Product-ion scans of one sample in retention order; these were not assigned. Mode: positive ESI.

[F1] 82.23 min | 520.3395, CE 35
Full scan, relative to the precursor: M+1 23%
(504.302, 100%)
(184.028, 21%)
(185.098, 9%)
(186.108, 7%)
(502.438, 4%)

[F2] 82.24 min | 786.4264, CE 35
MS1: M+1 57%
(624.391, 100%)
(606.384, 16%)
(623.487, 14%)
(622.613, 4%)

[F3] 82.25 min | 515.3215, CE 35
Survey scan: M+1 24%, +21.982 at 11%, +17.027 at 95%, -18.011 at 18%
(497.431, 100%)
(479.261, 27%)
(483.524, 23%)
(345.317, 19%)
(297.185, 13%)
(397.201, 12%)
(160.825, 9%)
(423.382, 9%)
(486.141, 9%)
(438.297, 8%)
(427.004, 8%)
(255.285, 7%)
(469.101, 6%)
(193.220, 5%)
(441.306, 5%)
(282.882, 4%)

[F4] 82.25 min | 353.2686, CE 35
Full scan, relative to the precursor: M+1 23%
(261.326, 100%)
(243.196, 28%)
(335.320, 26%)
(279.272, 14%)
(173.087, 6%)
(163.123, 4%)
(135.043, 4%)
(317.254, 3%)
(263.069, 3%)
(297.209, 3%)
(161.009, 3%)
(187.196, 3%)
(233.215, 3%)
(144.978, 3%)
(177.107, 3%)
(149.159, 2%)
(133.132, 2%)
(165.065, 2%)

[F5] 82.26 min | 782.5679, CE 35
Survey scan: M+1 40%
(622.442, 100%)
(604.427, 14%)
(503.343, 2%)

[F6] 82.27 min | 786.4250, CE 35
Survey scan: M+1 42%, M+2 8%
(624.283, 100%)
(606.330, 15%)
(622.543, 3%)

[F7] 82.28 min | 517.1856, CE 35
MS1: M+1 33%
(498.503, 100%)
(322.907, 76%)
(162.871, 56%)
(499.489, 54%)
(461.245, 48%)
(500.227, 39%)
(508.337, 35%)
(269.302, 35%)
(421.490, 28%)
(366.082, 22%)
(186.876, 22%)
(296.330, 21%)
(419.229, 20%)
(403.346, 20%)
(407.427, 19%)
(365.352, 19%)
(320.301, 14%)

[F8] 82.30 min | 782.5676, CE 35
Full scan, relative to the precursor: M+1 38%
(622.427, 100%)
(604.326, 22%)
(503.355, 3%)
(521.446, 3%)
(766.427, 2%)

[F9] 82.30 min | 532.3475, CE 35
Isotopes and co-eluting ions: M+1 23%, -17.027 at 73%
(225.160, 100%)
(514.496, 42%)
(308.250, 23%)
(372.167, 12%)
(294.131, 10%)
(441.341, 7%)
(474.142, 6%)
(515.554, 6%)
(310.687, 5%)
(289.109, 5%)
(384.693, 5%)
(228.225, 4%)
(247.224, 4%)
(207.001, 4%)
(166.841, 4%)
(352.918, 4%)
(296.802, 4%)
(462.233, 3%)
(434.974, 3%)
(195.091, 3%)
(287.062, 3%)
(161.802, 3%)

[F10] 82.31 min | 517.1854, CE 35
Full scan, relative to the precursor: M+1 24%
(498.742, 100%)
(499.532, 57%)
(323.144, 41%)
(507.884, 27%)
(489.564, 26%)
(291.166, 23%)
(478.124, 19%)
(479.773, 18%)
(401.143, 15%)
(474.320, 14%)
(193.037, 14%)
(310.061, 13%)
(471.479, 13%)
(266.744, 12%)
(249.007, 12%)
(473.326, 11%)
(407.467, 9%)
(213.125, 6%)

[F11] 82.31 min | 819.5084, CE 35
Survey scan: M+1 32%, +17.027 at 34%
(591.458, 100%)
(801.497, 44%)
(573.451, 38%)
(313.317, 30%)
(563.388, 17%)
(541.367, 13%)
(747.492, 12%)
(335.170, 12%)
(783.590, 11%)
(261.161, 10%)
(353.188, 8%)
(765.572, 6%)
(592.845, 5%)
(317.309, 5%)
(453.501, 4%)
(561.238, 4%)
(615.663, 4%)
(590.730, 4%)
(489.264, 3%)
(574.496, 3%)
(517.263, 2%)
(593.625, 2%)

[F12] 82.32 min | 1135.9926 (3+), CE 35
(1282.829, 100%)
(1459.148, 75%)
(1458.247, 66%)
(1364.457, 65%)
(1050.904, 56%)
(958.626, 51%)
(1209.836, 48%)
(1440.631, 46%)
(1209.194, 44%)
(1365.234, 43%)
(1123.391, 27%)
(1408.201, 27%)
(1408.946, 25%)
(1459.795, 24%)
(973.538, 24%)
(922.947, 23%)
(994.058, 22%)
(1566.026, 21%)
(1051.669, 20%)
(1180.992, 20%)
(1497.452, 20%)
(1114.718, 20%)

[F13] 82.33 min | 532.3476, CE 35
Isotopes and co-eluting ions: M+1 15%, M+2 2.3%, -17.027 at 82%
(225.277, 100%)
(282.316, 60%)
(514.302, 24%)
(308.349, 17%)
(515.237, 11%)
(479.159, 7%)
(250.966, 5%)
(460.786, 4%)
(497.434, 4%)
(370.321, 4%)
(445.105, 4%)
(403.298, 3%)
(505.570, 3%)
(285.137, 3%)
(503.240, 3%)
(392.981, 3%)
(275.260, 3%)
(489.569, 3%)
(347.059, 3%)
(496.225, 3%)
(180.201, 3%)
(444.209, 3%)

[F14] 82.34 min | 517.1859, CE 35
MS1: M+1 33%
(323.071, 100%)
(499.089, 74%)
(442.985, 33%)
(458.999, 26%)
(499.887, 26%)
(161.024, 18%)
(325.196, 16%)
(481.354, 14%)
(458.261, 13%)
(324.049, 13%)
(213.186, 10%)
(211.889, 9%)
(355.296, 8%)
(410.390, 6%)
(299.006, 6%)
(408.158, 6%)
(271.275, 6%)
(489.219, 6%)
(437.125, 6%)
(334.367, 5%)
(393.013, 5%)
(382.225, 4%)

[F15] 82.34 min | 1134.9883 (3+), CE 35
(1458.736, 100%)
(1283.398, 83%)
(1408.291, 44%)
(994.363, 41%)
(958.929, 34%)
(1050.975, 32%)
(1209.962, 27%)
(1440.716, 23%)
(1107.405, 22%)
(1044.036, 22%)
(1364.690, 21%)
(1032.615, 20%)
(987.361, 17%)
(1004.660, 17%)
(1181.540, 17%)
(1557.566, 14%)
(1303.225, 13%)
(1416.125, 13%)
(487.267, 12%)
(1180.544, 12%)
(997.970, 12%)
(811.270, 11%)

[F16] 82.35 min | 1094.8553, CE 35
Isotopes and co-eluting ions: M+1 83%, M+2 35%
(496.377, 100%)
(419.433, 14%)

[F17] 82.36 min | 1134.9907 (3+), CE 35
(1458.463, 100%)
(994.532, 77%)
(1116.944, 77%)
(1209.632, 74%)
(1440.210, 71%)
(972.464, 64%)
(1282.583, 53%)
(1283.226, 41%)
(820.372, 39%)
(657.258, 34%)
(1515.478, 31%)
(1042.082, 28%)
(1440.912, 26%)
(985.217, 24%)
(1460.355, 23%)
(958.526, 23%)
(672.714, 23%)
(394.847, 19%)
(1113.141, 18%)
(952.514, 18%)
(1283.980, 15%)
(1033.251, 15%)

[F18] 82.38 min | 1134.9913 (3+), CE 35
(1440.626, 100%)
(1458.924, 87%)
(994.245, 76%)
(1283.640, 71%)
(1282.759, 66%)
(1364.745, 62%)
(1209.834, 56%)
(820.121, 51%)
(1050.873, 50%)
(811.481, 40%)
(1051.760, 39%)
(1497.614, 37%)
(1415.277, 33%)
(1407.866, 31%)
(1417.237, 29%)
(1181.694, 27%)
(1023.504, 24%)
(967.738, 23%)
(1180.915, 22%)
(1114.591, 22%)
(766.536, 22%)
(958.299, 22%)

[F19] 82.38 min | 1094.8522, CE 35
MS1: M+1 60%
(496.430, 100%)
(419.319, 17%)

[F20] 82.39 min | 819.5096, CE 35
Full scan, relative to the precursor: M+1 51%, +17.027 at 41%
(591.317, 100%)
(801.522, 42%)
(573.432, 29%)
(313.295, 27%)
(335.369, 16%)
(541.391, 15%)
(563.370, 13%)
(783.428, 13%)
(261.298, 12%)
(747.288, 9%)
(317.323, 8%)
(765.241, 8%)
(800.876, 6%)
(593.296, 4%)
(353.357, 4%)
(615.886, 4%)
(509.325, 4%)
(539.062, 4%)
(729.341, 3%)
(681.654, 3%)
(665.520, 2%)
(453.295, 2%)

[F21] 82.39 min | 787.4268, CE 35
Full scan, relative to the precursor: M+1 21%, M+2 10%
(625.386, 100%)
(624.516, 27%)
(607.449, 16%)
(606.296, 3%)
(769.472, 2%)

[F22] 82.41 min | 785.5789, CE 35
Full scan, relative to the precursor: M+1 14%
(623.484, 100%)
(622.413, 24%)
(605.343, 14%)
(604.482, 5%)
(504.371, 3%)
(767.624, 3%)

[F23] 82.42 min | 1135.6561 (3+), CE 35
(1282.998, 100%)
(1051.042, 58%)
(1459.212, 42%)
(994.364, 39%)
(1044.047, 37%)
(1440.418, 34%)
(1408.303, 33%)
(1364.704, 31%)
(1458.332, 29%)
(1416.332, 21%)
(959.017, 20%)
(1365.332, 17%)
(973.451, 15%)
(1208.641, 14%)
(1409.607, 14%)
(1210.003, 13%)
(1302.118, 13%)
(1085.567, 13%)
(811.289, 12%)
(985.307, 12%)
(1417.430, 12%)
(1566.492, 10%)

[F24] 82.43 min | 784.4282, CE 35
(622.265, 100%)
(503.579, 43%)
(502.323, 38%)
(520.370, 30%)
(604.436, 21%)
(521.485, 20%)
(766.217, 6%)
(621.652, 5%)
(522.522, 4%)
(600.521, 4%)
(372.405, 3%)
(766.827, 3%)
(446.215, 3%)
(750.400, 2%)

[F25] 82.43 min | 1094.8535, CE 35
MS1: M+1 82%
(496.447, 100%)
(419.365, 17%)

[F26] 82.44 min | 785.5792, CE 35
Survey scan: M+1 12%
(623.428, 100%)
(622.379, 20%)
(605.434, 16%)
(604.496, 5%)
(767.438, 5%)
(653.439, 2%)

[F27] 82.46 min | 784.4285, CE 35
(622.436, 100%)
(604.488, 24%)
(521.367, 21%)
(503.211, 14%)
(502.257, 10%)
(520.322, 9%)
(600.575, 7%)
(522.318, 3%)

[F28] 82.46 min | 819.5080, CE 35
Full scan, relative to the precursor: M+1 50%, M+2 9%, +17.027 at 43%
(591.334, 100%)
(801.209, 48%)
(573.417, 38%)
(313.316, 27%)
(541.267, 17%)
(335.265, 14%)
(563.300, 13%)
(765.344, 12%)
(783.273, 10%)
(747.431, 8%)
(467.221, 6%)
(445.434, 4%)
(593.512, 4%)
(509.324, 4%)
(575.508, 4%)
(489.105, 3%)
(581.388, 3%)
(615.517, 3%)
(729.356, 3%)
(562.180, 3%)
(801.928, 3%)
(333.278, 3%)

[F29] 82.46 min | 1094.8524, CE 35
(496.405, 100%)
(497.383, 44%)
(419.304, 16%)
(420.415, 7%)

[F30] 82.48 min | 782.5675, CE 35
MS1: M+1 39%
(520.392, 100%)
(502.454, 98%)
(630.230, 6%)
(670.974, 5%)
(659.374, 4%)

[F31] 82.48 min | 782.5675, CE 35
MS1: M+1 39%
(502.404, 100%)
(520.411, 100%)
(599.472, 23%)
(503.365, 10%)
(521.380, 5%)
(356.273, 4%)
(651.331, 4%)
(263.251, 3%)

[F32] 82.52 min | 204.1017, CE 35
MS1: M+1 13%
(189.041, 100%)
(187.999, 9%)
(163.066, 5%)
(147.069, 4%)
(174.089, 4%)
(107.008, 3%)
(176.132, 3%)
(143.983, 2%)
(147.903, 2%)
(135.047, 2%)

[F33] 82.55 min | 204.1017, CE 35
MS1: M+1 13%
(189.040, 100%)
(188.206, 11%)
(146.954, 5%)
(176.078, 5%)
(174.064, 5%)
(107.007, 3%)
(163.080, 3%)
(162.093, 2%)
(135.070, 2%)
(103.040, 2%)

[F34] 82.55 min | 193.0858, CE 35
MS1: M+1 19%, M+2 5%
(163.008, 100%)
(164.991, 61%)
(134.965, 19%)
(150.986, 7%)
(160.954, 6%)
(138.958, 6%)
(105.051, 5%)
(152.017, 4%)
(107.058, 4%)
(174.968, 3%)
(133.124, 3%)
(137.084, 3%)

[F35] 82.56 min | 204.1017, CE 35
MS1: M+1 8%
(189.094, 100%)
(187.991, 7%)
(176.098, 4%)
(147.065, 4%)
(163.040, 4%)
(173.995, 4%)
(107.009, 3%)
(186.091, 2%)
(162.206, 2%)
(135.014, 2%)
(168.042, 2%)

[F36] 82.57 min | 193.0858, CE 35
(162.973, 100%)
(164.978, 61%)
(134.983, 20%)
(150.975, 8%)
(160.980, 8%)
(139.033, 5%)
(104.954, 5%)
(151.944, 4%)
(107.008, 4%)
(174.955, 4%)
(133.061, 3%)
(137.081, 3%)

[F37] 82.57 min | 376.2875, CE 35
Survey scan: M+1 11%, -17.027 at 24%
(313.267, 100%)
(358.275, 80%)
(367.292, 67%)
(225.990, 53%)
(333.270, 53%)
(298.361, 52%)
(359.246, 50%)
(320.102, 46%)
(340.329, 44%)
(269.825, 34%)
(255.154, 33%)
(203.113, 32%)
(138.883, 27%)
(319.302, 22%)
(144.025, 20%)
(348.342, 18%)
(318.316, 16%)
(159.207, 16%)
(341.295, 15%)
(296.807, 14%)
(114.931, 13%)
(154.145, 13%)

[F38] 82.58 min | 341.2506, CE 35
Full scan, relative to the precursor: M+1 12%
(323.231, 100%)
(247.258, 5%)
(135.028, 4%)
(121.028, 3%)
(305.156, 3%)
(149.016, 3%)
(109.048, 2%)
(217.004, 2%)
(231.214, 2%)
(146.956, 2%)

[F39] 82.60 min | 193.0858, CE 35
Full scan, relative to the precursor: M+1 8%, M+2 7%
(162.943, 100%)
(164.986, 59%)
(135.069, 21%)
(150.988, 8%)
(161.026, 7%)
(139.061, 5%)
(104.957, 5%)
(152.022, 4%)
(107.008, 4%)
(174.979, 3%)
(132.948, 3%)
(137.013, 3%)

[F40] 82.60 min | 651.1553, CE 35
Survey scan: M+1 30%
(271.052, 100%)
(519.073, 57%)
(565.107, 5%)
(475.184, 4%)
(433.243, 3%)
(403.217, 2%)

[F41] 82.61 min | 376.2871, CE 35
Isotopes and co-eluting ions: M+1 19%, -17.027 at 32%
(367.123, 100%)
(358.249, 93%)
(327.660, 24%)
(320.199, 14%)
(208.854, 13%)
(165.090, 13%)
(359.048, 11%)
(226.241, 11%)
(318.372, 10%)
(258.974, 9%)
(264.038, 9%)
(251.162, 8%)
(352.064, 8%)
(249.144, 7%)
(296.160, 7%)
(319.290, 6%)
(333.213, 6%)
(286.966, 6%)
(340.236, 6%)
(154.121, 6%)
(225.198, 6%)
(286.206, 6%)

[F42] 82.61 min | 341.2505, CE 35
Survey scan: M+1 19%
(323.218, 100%)
(247.226, 5%)
(121.038, 4%)
(305.272, 3%)
(135.134, 3%)
(149.086, 2%)

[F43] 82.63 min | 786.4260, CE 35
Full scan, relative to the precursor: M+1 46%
(624.500, 100%)
(623.803, 28%)
(606.272, 19%)
(622.515, 3%)

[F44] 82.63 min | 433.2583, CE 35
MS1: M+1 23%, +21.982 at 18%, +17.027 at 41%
(271.176, 100%)
(415.230, 90%)
(251.122, 62%)
(232.982, 15%)
(414.028, 14%)
(340.867, 13%)
(387.186, 11%)
(215.057, 10%)
(311.340, 8%)
(313.375, 7%)
(320.876, 7%)
(269.018, 7%)
(349.186, 6%)
(397.398, 6%)
(219.217, 6%)
(183.176, 6%)
(329.404, 6%)
(389.224, 4%)
(403.743, 4%)
(147.053, 4%)
(375.038, 4%)
(317.098, 4%)

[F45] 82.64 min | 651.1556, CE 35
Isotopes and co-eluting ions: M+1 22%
(271.065, 100%)
(519.144, 68%)
(565.155, 6%)
(433.084, 5%)
(475.101, 4%)
(403.138, 3%)

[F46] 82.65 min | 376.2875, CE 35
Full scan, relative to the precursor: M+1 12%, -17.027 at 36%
(367.369, 100%)
(358.070, 90%)
(226.253, 61%)
(359.163, 50%)
(233.044, 30%)
(349.183, 23%)
(319.195, 19%)
(339.884, 19%)
(233.914, 19%)
(286.214, 18%)
(294.832, 18%)
(327.689, 12%)
(332.231, 12%)
(321.060, 12%)
(220.892, 11%)
(136.065, 10%)
(288.115, 9%)
(181.073, 8%)
(328.399, 8%)
(279.294, 8%)
(257.088, 7%)
(348.182, 6%)

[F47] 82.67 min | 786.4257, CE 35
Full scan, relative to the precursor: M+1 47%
(624.282, 100%)
(606.425, 14%)

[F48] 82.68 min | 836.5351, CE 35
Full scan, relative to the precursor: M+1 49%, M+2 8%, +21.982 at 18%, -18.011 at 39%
(819.236, 100%)
(573.528, 98%)
(591.339, 73%)
(313.286, 68%)
(801.446, 42%)
(541.371, 36%)
(335.315, 35%)
(563.296, 20%)
(783.553, 18%)
(337.229, 13%)
(261.273, 11%)
(539.288, 11%)
(575.658, 10%)
(747.498, 10%)
(317.318, 10%)
(467.382, 8%)
(331.200, 6%)
(471.045, 6%)
(765.390, 4%)
(777.337, 4%)
(593.459, 3%)
(592.364, 3%)

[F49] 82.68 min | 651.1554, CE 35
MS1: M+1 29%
(271.041, 100%)
(519.062, 66%)
(433.186, 7%)
(565.114, 7%)
(475.190, 4%)
(313.165, 3%)
(403.153, 3%)
(491.327, 3%)
(501.070, 2%)
(633.376, 2%)

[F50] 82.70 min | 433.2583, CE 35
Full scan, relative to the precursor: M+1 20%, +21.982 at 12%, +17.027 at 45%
(251.123, 100%)
(415.168, 30%)
(233.213, 24%)
(271.072, 19%)
(215.198, 17%)
(147.108, 11%)
(414.392, 11%)
(397.223, 9%)
(374.882, 8%)
(387.393, 7%)
(155.189, 7%)
(303.350, 6%)
(169.095, 6%)
(225.142, 6%)
(347.803, 5%)
(249.202, 5%)
(269.213, 5%)
(181.019, 4%)
(405.455, 4%)
(395.300, 4%)
(418.301, 3%)
(371.144, 3%)

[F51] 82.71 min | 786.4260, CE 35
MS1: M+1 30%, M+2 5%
(624.333, 100%)
(606.487, 14%)
(768.436, 2%)
(622.536, 2%)

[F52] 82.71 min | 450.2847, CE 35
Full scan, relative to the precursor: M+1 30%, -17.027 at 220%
(432.397, 100%)
(373.181, 31%)
(391.256, 24%)
(420.023, 24%)
(421.744, 23%)
(196.135, 21%)
(382.415, 17%)
(251.046, 16%)
(404.396, 15%)
(365.666, 14%)
(393.277, 12%)
(433.117, 11%)
(441.479, 10%)
(431.423, 10%)
(325.193, 10%)
(392.670, 10%)
(310.048, 10%)
(288.190, 9%)
(360.311, 9%)
(238.997, 8%)
(281.350, 8%)
(277.761, 7%)

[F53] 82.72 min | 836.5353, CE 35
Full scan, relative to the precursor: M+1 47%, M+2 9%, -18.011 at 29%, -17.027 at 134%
(819.234, 100%)
(573.413, 89%)
(591.255, 77%)
(313.273, 47%)
(801.358, 42%)
(335.346, 30%)
(541.234, 27%)
(563.258, 23%)
(783.374, 11%)
(747.473, 8%)
(261.235, 8%)
(467.312, 7%)
(499.352, 7%)
(575.549, 7%)
(615.576, 6%)
(765.493, 6%)
(243.303, 6%)
(592.003, 4%)
(681.635, 4%)
(471.429, 4%)
(574.508, 3%)
(336.194, 3%)

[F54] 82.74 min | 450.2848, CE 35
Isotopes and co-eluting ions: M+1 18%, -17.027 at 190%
(432.257, 100%)
(433.162, 29%)
(441.383, 25%)
(393.139, 24%)
(171.176, 18%)
(296.336, 14%)
(216.147, 14%)
(215.233, 12%)
(448.417, 11%)
(421.387, 10%)
(280.061, 9%)
(160.848, 9%)
(202.057, 9%)
(348.296, 9%)
(145.809, 8%)
(412.144, 8%)
(316.361, 7%)
(336.377, 7%)
(326.393, 7%)
(222.180, 7%)
(392.219, 6%)
(436.069, 6%)

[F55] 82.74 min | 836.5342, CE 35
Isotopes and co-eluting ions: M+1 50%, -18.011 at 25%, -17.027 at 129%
(819.310, 100%)
(573.504, 78%)
(591.538, 57%)
(313.362, 56%)
(801.603, 42%)
(563.315, 32%)
(335.232, 31%)
(541.342, 26%)
(590.857, 14%)
(783.505, 11%)
(575.673, 11%)
(261.305, 9%)
(800.998, 9%)
(747.313, 9%)
(467.326, 7%)
(818.282, 7%)
(615.545, 6%)
(574.854, 6%)
(765.396, 6%)
(733.192, 4%)
(539.260, 4%)
(593.410, 4%)

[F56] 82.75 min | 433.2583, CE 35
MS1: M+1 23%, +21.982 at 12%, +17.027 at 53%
(252.261, 100%)
(402.264, 70%)
(416.431, 58%)
(251.164, 52%)
(234.157, 37%)
(417.386, 35%)
(272.193, 34%)
(270.223, 25%)
(415.460, 23%)
(389.915, 23%)
(149.126, 12%)
(405.884, 10%)
(360.222, 10%)
(382.131, 10%)
(165.951, 10%)
(271.211, 10%)
(352.898, 9%)
(154.174, 9%)
(174.083, 8%)
(146.946, 8%)
(375.898, 6%)
(346.134, 6%)

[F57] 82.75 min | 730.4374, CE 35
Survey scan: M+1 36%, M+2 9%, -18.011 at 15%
(515.420, 100%)
(533.300, 57%)
(712.296, 45%)
(694.528, 23%)
(589.595, 23%)
(677.529, 18%)
(497.379, 17%)
(659.195, 10%)
(532.229, 8%)
(656.185, 8%)
(671.894, 8%)
(443.710, 7%)
(598.260, 7%)
(684.710, 7%)
(652.601, 6%)
(339.377, 6%)
(247.269, 6%)
(427.044, 6%)
(282.221, 6%)
(386.413, 5%)
(485.267, 5%)
(486.234, 5%)

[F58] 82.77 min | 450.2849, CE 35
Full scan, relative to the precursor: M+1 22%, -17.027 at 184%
(432.930, 100%)
(199.091, 18%)
(419.219, 17%)
(200.116, 16%)
(240.854, 16%)
(391.858, 16%)
(407.304, 11%)
(139.083, 10%)
(314.362, 10%)
(288.001, 8%)
(177.225, 8%)
(293.158, 7%)
(366.369, 7%)
(171.052, 7%)
(254.227, 6%)
(186.929, 6%)
(389.157, 6%)
(390.299, 6%)
(224.143, 6%)
(243.234, 6%)
(405.936, 6%)
(372.709, 6%)

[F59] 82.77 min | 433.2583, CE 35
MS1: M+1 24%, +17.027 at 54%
(252.216, 100%)
(402.258, 85%)
(251.304, 70%)
(416.056, 61%)
(233.262, 24%)
(216.204, 17%)
(416.670, 14%)
(359.977, 14%)
(170.063, 13%)
(166.189, 13%)
(215.095, 12%)
(370.277, 11%)
(234.271, 11%)
(365.297, 10%)
(419.514, 10%)
(389.337, 10%)
(308.686, 10%)
(265.319, 10%)
(270.997, 8%)
(363.334, 8%)
(165.177, 7%)
(278.219, 7%)

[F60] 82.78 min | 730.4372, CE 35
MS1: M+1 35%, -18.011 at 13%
(515.396, 100%)
(533.338, 38%)
(694.820, 24%)
(711.985, 14%)
(677.306, 11%)
(712.615, 11%)
(706.860, 7%)
(467.168, 6%)
(521.191, 6%)
(491.417, 5%)
(311.239, 5%)
(613.486, 5%)
(330.008, 5%)
(540.261, 5%)
(323.205, 5%)
(589.686, 5%)
(642.630, 5%)
(497.828, 5%)
(453.442, 4%)
(484.388, 4%)
(705.501, 4%)
(427.343, 4%)

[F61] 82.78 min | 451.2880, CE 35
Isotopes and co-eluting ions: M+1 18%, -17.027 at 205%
(433.300, 100%)
(434.135, 42%)
(293.080, 16%)
(283.195, 13%)
(377.301, 12%)
(277.329, 10%)
(201.232, 9%)
(247.105, 9%)
(405.169, 8%)
(349.092, 8%)
(389.464, 7%)
(375.232, 6%)
(391.201, 6%)
(393.316, 5%)
(308.316, 5%)
(261.092, 5%)
(361.188, 5%)
(437.284, 4%)
(275.289, 4%)
(423.403, 4%)
(141.041, 4%)
(238.285, 3%)

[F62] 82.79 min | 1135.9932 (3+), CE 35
(1458.609, 100%)
(994.371, 93%)
(1364.870, 90%)
(1283.608, 88%)
(1282.841, 77%)
(1459.270, 58%)
(995.198, 56%)
(1210.545, 51%)
(1209.396, 50%)
(958.876, 48%)
(1050.937, 48%)
(1123.803, 46%)
(1114.159, 46%)
(1181.318, 45%)
(1407.493, 41%)
(821.100, 41%)
(1440.559, 38%)
(1051.702, 36%)
(1460.082, 30%)
(1304.437, 30%)
(816.646, 30%)
(1004.592, 29%)

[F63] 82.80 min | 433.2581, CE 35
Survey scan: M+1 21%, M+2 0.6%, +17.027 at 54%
(416.106, 100%)
(252.150, 60%)
(251.086, 42%)
(269.042, 32%)
(216.148, 31%)
(272.113, 25%)
(270.045, 22%)
(233.159, 17%)
(402.400, 14%)
(188.145, 13%)
(419.338, 9%)
(215.231, 9%)
(397.986, 9%)
(367.262, 8%)
(135.059, 8%)
(254.224, 8%)
(312.659, 8%)
(332.172, 7%)
(333.034, 7%)
(179.029, 6%)
(150.890, 6%)
(185.910, 5%)

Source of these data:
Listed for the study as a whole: Petroselinum crispum, blank sample
MS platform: LTQ-FT (Thermo Fisher Scientific)
Sample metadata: tissue: shoot; treatment: greenhouse grown, 34S labeled; organism: Petroselinum crispum
Study: LC-MS analysis of parsley
Accession: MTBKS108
